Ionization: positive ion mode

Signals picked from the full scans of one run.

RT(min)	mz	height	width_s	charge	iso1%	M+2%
17.09	440.365	2.5e2	5	-	-	-
17.09	640.571	2.5e2	13	-	-	-
17.09	601.528	2.2e2	4	-	-	-
17.09	445.337	2.2e2	45	-	-	-
17.09	514.438	2.0e2	32	-	-	-
17.10	572.496	4.4e2	7	-	-	-
17.10	600.541	3.5e2	54	-	-	-
17.10	593.583	3.5e2	127	-	-	-
17.10	609.613	3.2e2	50	-	-	-
17.10	670.609	2.9e2	39	-	-	-
17.10	525.518	2.8e2	59	-	-	-
17.10	612.548	2.8e2	16	-	-	-
17.10	617.577	2.5e2	24	-	-	-
17.10	511.504	2.2e2	41	-	-	-
17.10	497.487	2.1e2	11	-	-	-
17.11	604.582	6.2e2	148	-	-	-
17.11	466.437	3.4e2	59	-	-	-
17.11	595.598	3.3e2	87	-	-	-
17.11	498.503	2.8e2	37	-	-	-
17.11	556.475	2.8e2	11	-	-	-
17.11	491.433	2.7e2	89	-	-	-
17.11	589.548	2.5e2	77	-	-	-
17.11	686.651	2.2e2	60	-	-	-
17.11	668.610	2.0e2	18	-	-	-
17.12	607.599	3.4e2	21	-	-	-
17.12	662.656	3.3e2	102	1	52	-
17.12	584.516	2.8e2	13	-	-	-
17.12	515.433	2.3e2	31	-	-	-
17.12	632.612	5.1e2	140	1	54	-
17.12	574.533	4.8e2	79	-	-	-
17.12	614.540	4.3e2	26	-	-	-
17.12	619.597	3.1e2	46	-	-	-
17.12	535.501	3.0e2	32	-	-	-
17.12	672.637	2.8e2	59	-	-	-
17.12	463.403	2.5e2	52	-	-	-
17.12	503.424	2.5e2	4	-	-	-
17.12	615.535	2.5e2	30	-	-	-
17.12	519.470	2.4e2	5	-	-	-
17.12	481.455	2.4e2	5	-	-	-
17.12	557.472	2.1e2	17	-	-	-
17.12	393.324	2.0e2	28	-	-	-
17.13	630.595	4.1e2	141	1	56	-
17.13	581.586	3.0e2	7	-	-	-
17.13	529.446	2.9e2	14	-	-	-
17.13	638.654	2.8e2	54	1	42	-
17.13	468.452	2.7e2	4	-	-	-
17.13	597.613	2.4e2	51	-	-	-
17.13	449.387	2.3e2	111	-	-	-
17.14	524.517	5.8e2	71	-	-	-
17.14	553.550	3.0e2	56	-	-	-
17.14	567.569	2.6e2	7	-	-	-
17.15	594.595	7.0e2	143	-	-	-
17.15	496.484	4.4e2	67	-	-	-
17.15	563.533	3.1e2	4	-	-	-
17.15	626.564	2.3e2	13	-	-	-
17.15	657.587	2.0e2	4	-	-	-
17.16	642.586	3.1e2	41	-	-	-
17.16	581.581	3.1e2	50	-	-	-
17.16	623.626	2.8e2	29	-	-	-
17.16	545.481	2.1e2	21	-	-	-
17.17	570.484	3.2e2	80	-	-	-
17.17	644.610	3.7e2	146	-	-	-
17.17	684.622	2.6e2	21	-	-	-
17.17	556.464	2.5e2	2	-	-	-
17.18	592.582	7.1e2	149	-	-	-
17.18	608.610	6.7e2	88	-	-	-
17.18	618.597	5.8e2	142	-	-	-
17.18	563.524	3.5e2	6	-	-	-
17.18	572.512	3.5e2	7	-	-	-
17.18	551.533	3.3e2	38	-	-	-
17.18	464.423	3.0e2	38	-	-	-
17.18	531.459	2.7e2	9	-	-	-
17.18	603.563	2.3e2	21	-	-	-
17.18	583.601	2.3e2	20	-	-	-
17.18	487.396	2.2e2	30	-	-	-
17.19	606.597	7.1e2	145	-	-	-
17.19	616.578	4.6e2	89	-	-	-
17.19	656.590	3.4e2	13	-	-	-
17.19	419.328	3.1e2	14	-	-	-
17.19	664.670	2.6e2	50	-	-	-
17.19	698.626	2.2e2	10	-	-	-
17.20	763.522	4.5e2	6	-	-	-
17.20	516.453	2.6e2	53	-	-	-
17.20	637.645	2.1e2	22	-	-	-
17.21	764.538	5.2e2	6	1	49	-
17.21	750.525	3.9e2	6	1	64	26
17.21	663.459	3.8e2	3	-	-	-
17.21	694.506	2.1e2	7	1	61	-
17.22	663.466	3.9e2	7	-	-	-
17.22	517.445	2.7e2	47	-	-	-
17.22	575.532	2.4e2	41	-	-	-
17.23	504.454	3.5e2	82	-	-	-
17.23	544.485	3.1e2	58	-	-	-
17.23	509.484	2.9e2	22	-	-	-
17.23	474.403	2.0e2	17	-	-	-
17.23	531.465	2.4e2	3	-	-	-
17.23	511.504	2.3e2	15	-	-	-
17.24	660.642	3.6e2	121	-	-	-
17.24	654.596	2.1e2	8	-	-	-
17.25	674.656	2.8e2	66	-	-	-
17.25	698.633	2.2e2	11	-	-	-
17.26	656.598	3.1e2	18	-	-	-
17.26	647.627	2.4e2	80	-	-	-
17.27	605.580	3.1e2	21	-	-	-
17.27	623.626	2.8e2	32	-	-	-
17.27	676.668	2.8e2	12	-	-	-
17.27	410.366	2.5e2	41	-	-	-
17.27	517.443	2.3e2	10	-	-	-
17.27	489.417	2.3e2	19	-	-	-
17.28	539.535	2.9e2	40	-	-	-
17.28	620.612	6.1e2	145	-	-	-
17.29	607.595	3.3e2	31	-	-	-
17.29	467.432	2.4e2	24	-	-	-
17.30	598.527	2.5e2	4	-	-	-
17.30	640.584	2.5e2	4	-	-	-
17.31	684.207	5.1e2	8	1	67	56
17.31	559.497	2.1e2	19	-	-	-
17.32	494.470	4.6e2	80	-	-	-
17.32	484.392	3.2e2	70	-	-	-
17.32	549.512	2.9e2	7	-	-	-
17.32	543.464	2.1e2	9	-	-	-
17.33	491.433	2.5e2	5	-	-	-
17.34	454.414	3.7e2	19	-	-	-
17.34	569.585	2.1e2	44	-	-	-
17.34	621.613	3.1e2	68	-	-	-
17.35	646.627	4.4e2	141	-	-	-
17.35	396.347	2.5e2	54	-	-	-
17.35	503.432	2.4e2	12	-	-	-
17.36	586.527	3.5e2	28	-	-	-
17.37	480.453	4.0e2	68	-	-	-
17.37	615.540	2.6e2	20	-	-	-
17.37	598.535	2.4e2	13	-	-	-
17.37	571.485	2.3e2	37	-	-	-
17.37	601.533	2.3e2	6	-	-	-
17.38	551.529	3.3e2	5	-	-	-
17.38	542.452	2.6e2	6	-	-	-
17.38	611.629	2.1e2	55	-	-	-
17.38	654.604	2.1e2	12	-	-	-
17.38	488.424	2.0e2	10	-	-	-
17.39	596.607	4.7e2	12	-	-	-
17.39	614.554	3.8e2	4	-	-	-
17.39	573.493	2.5e2	6	-	-	-
17.39	612.538	2.2e2	6	-	-	-
17.39	439.401	2.1e2	84	-	-	-
17.39	448.392	2.1e2	66	-	-	-
17.39	634.627	5.4e2	89	1	52	-
17.39	549.516	3.1e2	58	-	-	-
17.39	542.459	2.7e2	13	-	-	-
17.39	547.499	2.5e2	30	-	-	-
17.39	652.669	2.4e2	28	-	-	-
17.39	545.482	2.2e2	17	-	-	-
17.39	488.419	2.2e2	57	-	-	-
17.39	489.418	2.2e2	7	-	-	-
17.39	459.363	2.0e2	22	-	-	-
17.40	610.623	4.7e2	67	-	-	-
17.40	438.402	2.8e2	73	-	-	-
17.40	674.657	2.7e2	16	-	-	-
17.40	561.512	2.6e2	27	-	-	-
17.40	462.407	2.6e2	64	-	-	-
17.40	816.641	2.5e2	5	1	42	-
17.40	503.432	2.5e2	7	-	-	-
17.40	559.494	2.1e2	25	-	-	-
17.42	565.549	3.3e2	31	-	-	-
17.42	583.597	2.2e2	11	-	-	-
17.43	622.625	5.6e2	140	-	-	-
17.43	772.615	2.7e2	5	1	46	28
17.45	728.599	3.1e2	6	-	-	-
17.45	450.409	2.7e2	218	-	-	-
17.45	489.413	2.3e2	14	-	-	-
17.45	792.567	3.0e2	3	1	67	-
17.45	468.450	2.7e2	3	-	-	-
17.47	614.539	4.2e2	10	-	-	-
17.47	626.564	2.4e2	6	-	-	-
17.47	533.485	2.3e2	4	-	-	-
17.47	698.623	2.2e2	16	-	-	-
17.48	454.436	2.6e2	4	-	-	-
17.48	654.592	2.3e2	22	-	-	-
17.48	637.639	2.3e2	7	-	-	-
17.49	640.553	3.6e2	2	1	58	-
17.49	556.471	2.5e2	11	-	-	-
17.49	503.437	2.3e2	7	-	-	-
17.50	612.540	2.3e2	6	-	-	-
17.50	678.677	2.1e2	13	-	-	-
17.50	617.577	2.2e2	20	-	-	-
17.51	596.510	3.0e2	7	-	-	-
17.51	664.664	2.4e2	4	-	-	-
17.51	557.466	2.4e2	3	-	-	-
17.52	572.496	4.1e2	14	-	-	-
17.52	451.407	2.2e2	4	-	-	-
17.53	636.640	4.4e2	142	-	-	-
17.53	482.465	4.0e2	33	-	-	-
17.53	558.499	3.3e2	17	-	-	-
17.53	468.448	3.0e2	8	-	-	-
17.53	495.465	3.0e2	34	-	-	-
17.54	464.423	3.6e2	30	-	-	-
17.54	650.655	3.5e2	48	-	-	-
17.54	567.565	3.4e2	38	-	-	-
17.54	570.491	3.0e2	5	-	-	-
17.55	509.482	3.0e2	19	-	-	-
17.55	513.421	2.1e2	30	-	-	-
